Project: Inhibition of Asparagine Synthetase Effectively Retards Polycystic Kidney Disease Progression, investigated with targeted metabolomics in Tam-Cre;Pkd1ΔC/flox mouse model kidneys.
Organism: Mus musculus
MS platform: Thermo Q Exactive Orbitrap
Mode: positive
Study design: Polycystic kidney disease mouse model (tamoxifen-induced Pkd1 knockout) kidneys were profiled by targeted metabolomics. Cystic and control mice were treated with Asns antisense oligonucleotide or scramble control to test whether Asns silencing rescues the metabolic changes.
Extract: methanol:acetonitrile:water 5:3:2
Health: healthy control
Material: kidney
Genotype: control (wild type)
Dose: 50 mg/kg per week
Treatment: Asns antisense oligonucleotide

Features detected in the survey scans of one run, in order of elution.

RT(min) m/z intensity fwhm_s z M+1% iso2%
1.77 273.894 5.6e4 7 - - -
1.78 231.170 9.2e5 1 1 11 -
1.78 199.988 7.3e5 45 - - -
1.78 504.107 3.1e5 1 - - -
1.78 275.889 2.9e5 33 - - -
1.78 313.176 2.5e5 1 - - -
1.78 217.155 1.6e5 1 - - -
1.78 504.609 7.7e4 1 - - -
1.78 242.011 7.0e4 1 - - -
1.78 101.012 6.3e4 5 - - -
1.78 109.515 5.8e4 7 - - -
1.78 305.157 1.4e6 1 - - -
1.78 439.101 4.0e5 2 1 18 -
1.78 420.041 3.2e5 2 2 77 -
1.78 206.048 3.2e5 2 - - -
1.78 457.112 2.2e5 1 - - -
1.78 786.165 1.6e5 2 - - -
1.78 197.128 1.4e5 1 - - -
1.79 295.129 1.3e6 1 - - -
1.79 206.045 4.3e5 1 - - -
1.79 319.136 4.1e5 1 - - -
1.79 348.070 4.0e5 3 1 13 -
1.79 314.181 4.0e5 1 - - -
1.79 99.081 2.4e5 2 - - -
1.79 90.008 1.8e5 3 - - -
1.79 297.154 1.6e5 1 - - -
1.79 112.520 9.2e4 2 - - -
1.79 152.071 8.3e4 2 - - -
1.79 180.102 7.7e4 1 - - -
1.79 350.207 5.4e4 3 - - -
1.79 327.201 8.8e5 1 1 15 -
1.79 349.183 7.9e5 1 1 14 -
1.79 265.155 4.3e5 1 - - -
1.79 157.084 2.1e5 2 - - -
1.79 135.102 1.9e5 2 - - -
1.79 227.983 1.4e5 13 - - -
1.79 263.139 1.3e5 2 - - -
1.79 223.106 6.4e4 2 - - -
1.79 291.378 5.7e4 18 - - -
1.79 245.186 1.5e6 1 1 13 -
1.79 334.140 8.2e5 1 - - -
1.79 246.170 7.8e5 1 - - -
1.79 371.228 6.5e5 1 1 15 -
1.79 262.111 5.4e5 1 - - -
1.79 393.210 5.4e5 1 1 19 -
1.79 358.207 4.3e5 1 - - -
1.79 363.163 2.3e5 1 - - -
1.79 377.146 1.9e5 1 - - -
1.79 329.150 1.3e5 1 - - -
1.79 341.181 1.2e5 1 - - -
1.79 148.958 9.6e4 8 - - -
1.79 284.111 9.0e4 1 - - -
1.79 297.127 8.7e4 1 - - -
1.79 204.087 8.4e4 1 - - -
1.79 308.091 8.3e4 5 - - -
1.79 857.271 7.5e4 1 - - -
1.79 220.100 7.4e4 2 - - -
1.79 227.175 6.9e4 2 - - -
1.80 402.233 4.4e5 1 - - -
1.80 437.236 4.4e5 1 - - -
1.80 415.254 4.3e5 1 - - -
1.80 217.097 3.9e5 1 - - -
1.80 190.050 2.8e5 1 - - -
1.80 413.151 1.8e5 1 - - -
1.80 407.189 1.7e5 1 - - -
1.80 630.861 1.7e5 2 - - -
1.80 779.611 1.6e5 1 - - -
1.80 779.701 1.4e5 1 - - -
1.80 779.519 1.3e5 1 - - -
1.80 714.476 1.1e5 2 3 136 -
1.80 857.570 1.1e5 1 - - -
1.80 857.371 1.1e5 1 - - -
1.80 714.561 9.5e4 1 - - -
1.80 779.429 8.5e4 1 - - -
1.80 769.243 6.3e4 2 - - -
1.80 476.307 1.4e6 1 1 23 -
1.80 233.095 1.0e6 1 1 9 -
1.80 459.280 3.7e5 1 - - -
1.80 130.159 3.4e5 1 - - -
1.80 446.260 3.4e5 1 - - -
1.80 714.727 2.1e5 2 - - -
1.80 226.144 2.0e5 1 - - -
1.80 714.643 1.8e5 1 - - -
1.80 779.793 1.0e5 2 - - -
1.80 186.058 9.4e4 3 - - -
1.80 316.223 7.1e4 2 - - -
1.80 270.910 6.2e4 10 - - -
1.80 318.228 6.2e4 2 - - -
1.81 279.170 1.5e6 1 1 16 -
1.81 190.090 1.3e6 1 1 7 -
1.81 520.333 1.2e6 1 1 25 -
1.81 481.262 3.6e5 1 - - -
1.81 503.306 3.2e5 1 - - -
1.81 525.288 2.9e5 1 - - -
1.81 490.286 2.3e5 1 - - -
1.81 302.196 2.2e5 1 - - -
1.81 857.470 1.3e5 2 - - -
1.81 497.134 1.0e5 1 - - -
1.81 309.144 8.0e4 2 - - -
1.81 211.132 6.8e4 2 - - -
